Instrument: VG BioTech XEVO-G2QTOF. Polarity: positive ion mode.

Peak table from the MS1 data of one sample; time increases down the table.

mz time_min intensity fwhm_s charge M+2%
281.248 9.86 2.0e2 1 - -
624.265 9.86 1.2e2 2 - -
279.229 9.86 2.8e2 3 - -
156.989 9.86 2.2e2 7 - -
151.035 9.87 2.2e2 2 - -
284.908 9.87 1.4e2 2 - -
182.963 9.87 1.3e2 2 - -
441.293 9.87 1.3e2 2 - -
186.983 9.88 3.3e2 2 - -
101.070 9.88 1.4e2 2 - -
522.345 9.88 3.7e2 1 1 -
354.409 9.88 1.4e2 4 - -
190.961 9.88 2.2e2 2 - -
141.983 9.89 3.8e2 3 - -
188.959 9.89 2.2e2 1 - -
195.989 9.89 1.4e2 3 - -
143.956 9.89 1.4e2 6 - -
176.087 9.89 1.3e2 2 - -
522.357 9.89 7.4e2 3 - -
113.017 9.89 3.5e2 3 - -
158.964 9.89 1.5e2 2 - -
85.075 9.90 1.3e2 4 - -
110.020 9.90 3.1e2 4 - -
255.225 9.91 2.3e2 2 - -
131.531 9.91 2.4e2 1 - -
281.248 9.91 2.0e2 3 - -
142.990 9.91 1.2e2 1 - -
255.235 9.92 2.0e2 3 - -
624.267 9.92 1.5e2 2 - -
140.993 9.92 1.9e2 4 - -
297.239 9.92 1.3e2 3 - -
130.050 9.92 2.6e2 2 - -
279.229 9.92 1.8e2 2 - -
381.079 9.92 1.7e2 7 - -
223.988 9.93 2.9e2 3 - -
279.224 9.93 2.7e2 2 - -
295.226 9.93 1.6e2 4 - -
176.090 9.93 1.3e2 3 - -
163.041 9.94 2.0e2 3 - -
225.195 9.94 1.3e2 2 - -
